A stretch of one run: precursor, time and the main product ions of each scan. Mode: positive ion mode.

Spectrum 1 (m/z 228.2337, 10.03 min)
**intense (above 40% of base peak)** 228.233
**moderate (10-40%)** 119.976
**faint (below 10%)** 225.974	206.003	130.048	201.858	136.966	139.052	165.962	144.057	163.967	141.953	202.893	186.949

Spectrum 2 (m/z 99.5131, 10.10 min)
**intense (above 40% of base peak)** 97.011	88.006
**moderate (10-40%)** 97.999	87.005

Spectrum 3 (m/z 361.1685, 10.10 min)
**intense (above 40% of base peak)** 361.169
**moderate (10-40%)** 265.075	189.006	130.999	237.040	152.983	140.983	235.103	177.018	151.097	207.033	251.064	156.006	243.028	268.088	215.009	263.058	167.004	157.016	193.033	213.018	225.033	165.002	180.993	185.011	225.079	205.034	229.019	230.048	320.264	194.024	169.012	163.074	177.002	231.029	233.094

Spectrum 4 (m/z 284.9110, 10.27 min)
**intense (above 40% of base peak)** 210.886	228.901	233.888	283.281	113.137	261.896	242.282	115.964	116.972	235.912	256.878	282.944	258.884	268.303
**moderate (10-40%)** 220.867	263.887	230.867	85.102	183.218	215.883	252.911	277.882	243.861	248.909	240.886

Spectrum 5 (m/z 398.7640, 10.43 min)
**intense (above 40% of base peak)** 337.202	398.768
**moderate (10-40%)** 331.209	355.804	378.815	357.235	181.031	321.215	339.225	319.198	159.076	335.829	371.241	150.987	339.189	389.764	137.137	337.082	387.775	332.215	322.831	338.212	387.725	396.421	313.199	368.260	232.051	333.833	337.158	397.259	127.113	184.071	371.457	289.176	334.817	215.101

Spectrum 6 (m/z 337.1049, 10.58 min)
**intense (above 40% of base peak)** 337.107
**moderate (10-40%)** 293.891	261.987	189.129	324.186	183.211	207.133	218.907
**faint (below 10%)** 333.871	228.950	334.830	168.886	310.846	288.887	304.857	142.976	335.141	234.176	209.975

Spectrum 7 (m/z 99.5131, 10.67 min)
**intense (above 40% of base peak)** 97.010
**moderate (10-40%)** 88.006	98.011	88.033

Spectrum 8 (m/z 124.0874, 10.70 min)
**intense (above 40% of base peak)** 124.087
**moderate (10-40%)** 115.963

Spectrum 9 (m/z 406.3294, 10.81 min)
**intense (above 40% of base peak)** 406.334
**moderate (10-40%)** 360.322	337.165	338.177	216.875	224.048	385.005	404.282	245.080	313.202	125.004	157.019
**faint (below 10%)** 371.226	86.095	391.742	382.790	239.061	284.027	91.978	146.995	369.205	404.762	179.029	296.195	318.828	162.985	189.003	226.053	264.267	272.965	229.044	338.805	181.049	227.065	322.211	347.181

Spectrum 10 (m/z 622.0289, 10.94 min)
**intense (above 40% of base peak)** 622.033
**moderate (10-40%)** 619.376
**faint (below 10%)** 539.997	265.941	560.709	339.169	455.986	195.013	559.029	619.550	115.072	146.976	262.203	351.958	573.343	370.973	264.270	393.978	586.135	164.954	216.852	233.160	278.812	320.751	620.385	107.049	225.078	233.179	245.942	284.802	117.087	247.930	338.348	85.108	218.068	292.221

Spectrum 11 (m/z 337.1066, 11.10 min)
**intense (above 40% of base peak)** 337.106
**moderate (10-40%)** 97.103	186.180	207.102	219.180	335.217
**faint (below 10%)** 282.867	296.318	231.877	179.041	319.280	84.084	156.981	211.167	311.076	274.869	196.865	174.896

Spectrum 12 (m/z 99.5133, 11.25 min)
**intense (above 40% of base peak)** 97.012	88.007	91.009
**moderate (10-40%)** 97.058	89.005	74.939	97.875

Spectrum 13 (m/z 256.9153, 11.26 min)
**intense (above 40% of base peak)** 233.899	95.019
**moderate (10-40%)** 252.910	232.902	109.969	191.961	233.020	98.097	209.131	253.919	230.887	246.904	251.916	244.145	126.968	176.877	192.904

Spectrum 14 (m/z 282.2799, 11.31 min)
**intense (above 40% of base peak)** 282.281
**moderate (10-40%)** 243.891	238.875
**faint (below 10%)** 223.208	279.190	217.872	215.896	240.255	201.090	279.909	109.100	121.059	233.904	235.877	220.868	237.101	259.904	268.190	252.903	194.041	111.116	276.905	226.916	251.905	177.065	277.907

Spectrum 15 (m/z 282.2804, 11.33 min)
**intense (above 40% of base peak)** 282.281
**moderate (10-40%)** 279.912	192.873	261.893	109.100
**faint (below 10%)** 95.086	129.091	165.163	123.117	259.902	261.853	207.883	245.229	277.905	161.973	242.282	251.902	266.208	115.964	233.900	126.940	137.136	140.959	202.900	219.222	247.206	138.137	158.941	211.884	277.066	174.880

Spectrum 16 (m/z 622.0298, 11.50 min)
**intense (above 40% of base peak)** 622.031
**moderate (10-40%)** 540.005	619.362	476.001
**faint (below 10%)** 87.046	267.940	477.984	269.945	539.662	579.044	163.052	115.964	456.002	618.578	117.074	167.991	558.021	620.433	212.917	320.944	99.082	157.124	239.238	618.446	620.359	263.256	264.276	321.241	270.969	285.948	310.313	330.023	559.423	204.977	184.073	606.606

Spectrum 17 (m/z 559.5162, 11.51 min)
**intense (above 40% of base peak)** 559.518
**faint (below 10%)** 231.165	523.713	419.167	405.063	524.563	536.856	270.947	391.197	539.325	403.273	546.495	557.370	286.821	401.731	292.219	420.151	477.675	478.326	81.032	184.074	204.118	250.180	353.227	504.342	536.687	556.356	99.018	287.109	514.405	515.327	371.737	522.261	263.805	444.254

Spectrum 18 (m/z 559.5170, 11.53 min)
**intense (above 40% of base peak)** 559.517
**faint (below 10%)** 184.077	157.116	475.482	293.205	445.342	507.129	470.859	502.668	541.844	547.356	235.152	412.760	553.624	101.098	174.995	395.732	478.320	484.331	102.977	302.072	426.978	447.169	557.984	539.934	371.242	430.290	556.369	344.311	430.967	536.871	390.159	515.329

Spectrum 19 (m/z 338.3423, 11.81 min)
**intense (above 40% of base peak)** 338.340
**moderate (10-40%)** 303.314	321.310	171.033	212.186	80.945	324.743	251.170	139.114	185.011	184.073	198.189	271.105	326.757
**faint (below 10%)** 100.075	184.113	203.011	237.200	237.223	199.029	255.289	297.339	336.306	284.312	221.861	264.241

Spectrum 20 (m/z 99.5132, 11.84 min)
**intense (above 40% of base peak)** 99.512	97.008
**moderate (10-40%)** 88.010

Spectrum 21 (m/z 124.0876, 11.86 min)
**intense (above 40% of base peak)** 124.088
**faint (below 10%)** 115.964	106.028

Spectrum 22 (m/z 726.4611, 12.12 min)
**intense (above 40% of base peak)** 685.438	686.442
**moderate (10-40%)** 663.456
**faint (below 10%)** 687.441	495.269	664.466	607.388	551.334

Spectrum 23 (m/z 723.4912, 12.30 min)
**intense (above 40% of base peak)** 685.436
**moderate (10-40%)** 686.441	663.454	184.074
**faint (below 10%)** 607.395	664.457	551.327	720.592	495.262	439.205	687.441	721.590

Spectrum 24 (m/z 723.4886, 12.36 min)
**intense (above 40% of base peak)** 685.436
**moderate (10-40%)** 686.438	663.455	184.074
**faint (below 10%)** 664.457	439.203	551.330	495.267	607.394	720.585	687.446	383.141

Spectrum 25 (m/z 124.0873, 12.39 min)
**intense (above 40% of base peak)** 124.087
**faint (below 10%)** 83.060

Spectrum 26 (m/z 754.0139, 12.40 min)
**intense (above 40% of base peak)** 184.074	754.017
**moderate (10-40%)** 87.046	361.277	506.359	392.292	203.131
**faint (below 10%)** 611.540	733.503	751.491	81.033	734.509	733.999	704.468	495.269	591.378	387.287	579.512	88.060	185.077	121.105	627.536	751.536	261.172	752.053	664.456	99.080	704.434	670.440	341.190	366.776	704.971	631.419	750.842	551.327	604.937

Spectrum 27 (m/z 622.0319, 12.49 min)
**intense (above 40% of base peak)** 622.025
**moderate (10-40%)** 619.366	620.364	262.252	540.004	602.587	81.033
**faint (below 10%)** 87.046	280.268	208.913	245.933	340.999	619.428	117.095	316.212	619.301	604.600	268.985	354.230	288.683	290.929	295.259	338.340	412.283	573.363	619.529	205.977	390.720	393.967	411.972	418.093	603.033	618.413	373.963	203.030	226.922

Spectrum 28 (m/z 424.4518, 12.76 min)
**intense (above 40% of base peak)** 424.454
**faint (below 10%)** 200.203	337.167	111.119	357.197	85.104	202.919	114.081	340.170	276.097	391.681	228.232	374.217	258.117	273.020	422.265	133.103	192.049	195.061	239.060	349.093	402.312	383.892	197.069	200.994	275.202	352.768	399.997	237.116	276.013	282.034	325.066	377.323	115.962	174.985	254.958

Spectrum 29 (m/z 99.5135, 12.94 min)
**intense (above 40% of base peak)** 97.012	99.514
**moderate (10-40%)** 97.510	79.121	87.561	97.058

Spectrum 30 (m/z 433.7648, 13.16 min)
**intense (above 40% of base peak)** 184.072	358.174	211.026	163.016
**moderate (10-40%)** 361.168	209.056	404.753	86.097	125.001	140.986	255.083	170.018	184.990	367.205	170.999	205.011	229.038	192.016	362.159	231.031	419.259	259.015	372.211	199.024	364.161	365.185	358.691	378.228	87.104	166.969	395.749	176.996	198.989	396.246	164.814	272.909

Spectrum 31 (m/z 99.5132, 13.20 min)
**intense (above 40% of base peak)** 97.010
**moderate (10-40%)** 88.005	98.006	89.000
**faint (below 10%)** 92.947

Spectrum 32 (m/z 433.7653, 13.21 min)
**intense (above 40% of base peak)** 361.170	184.074
**moderate (10-40%)** 358.166	163.019	86.097	155.003	203.024	125.001	189.004	367.201	363.163	81.071	131.002	207.072	140.987	185.011	174.988	191.002	157.033	349.188	362.180	433.767	167.007	223.024
**faint (below 10%)** 179.023	205.055	185.080	226.996	359.172	181.029	166.064	170.996	201.009	225.040	419.250	416.279

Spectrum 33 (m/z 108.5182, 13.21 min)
**intense (above 40% of base peak)** 98.015	97.011
**moderate (10-40%)** 107.015
**faint (below 10%)** 89.005	98.084	106.015

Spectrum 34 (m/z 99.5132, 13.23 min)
**intense (above 40% of base peak)** 97.010	88.005	98.008
**faint (below 10%)** 79.000	97.088	79.057

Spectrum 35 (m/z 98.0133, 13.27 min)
**intense (above 40% of base peak)** 88.007
**moderate (10-40%)** 79.003

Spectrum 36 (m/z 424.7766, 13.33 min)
**intense (above 40% of base peak)** 343.197	361.203	424.781
**moderate (10-40%)** 362.218	344.203	184.074	124.999	332.216
**faint (below 10%)** 86.098	323.218	331.217	371.876	419.266	232.924	343.123	171.032	281.110	206.928	252.120	305.254	166.027	416.303	82.057	339.225	353.942	147.083	136.917	216.969	349.351	379.306	359.229	368.295	181.025	200.993	409.838	134.988

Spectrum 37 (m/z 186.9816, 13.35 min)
**intense (above 40% of base peak)** 163.966	119.976
**moderate (10-40%)** 136.950	181.977	181.019	162.970	119.949	118.967	114.970	163.006	145.949	181.949	153.958	128.953	142.989
**faint (below 10%)** 104.951	163.942	186.983	184.927	141.971	120.978	134.976	161.963	100.973	121.972	138.011	117.976	163.918	183.963	140.986	152.970	131.968

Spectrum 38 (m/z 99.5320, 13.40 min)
**intense (above 40% of base peak)** 97.010	87.005	97.028	96.010
**moderate (10-40%)** 98.008	88.009	82.933	78.999	88.087
**faint (below 10%)** 89.003

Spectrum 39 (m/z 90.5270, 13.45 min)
**intense (above 40% of base peak)** 88.024	87.004
**moderate (10-40%)** 79.017	87.915	87.993	87.024	78.000
**faint (below 10%)** 88.116

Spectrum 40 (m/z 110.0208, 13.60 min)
**intense (above 40% of base peak)** 96.010	87.005
**moderate (10-40%)** 99.014	98.016	105.015
**faint (below 10%)** 86.007	99.948	97.010	106.015	110.022	78.000

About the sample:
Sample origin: Mus musculus
MS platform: maXis
Preparation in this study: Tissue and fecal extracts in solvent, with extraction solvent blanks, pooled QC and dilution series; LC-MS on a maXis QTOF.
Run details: material: placenta
Dataset: CalTech murine model autism study
Accession: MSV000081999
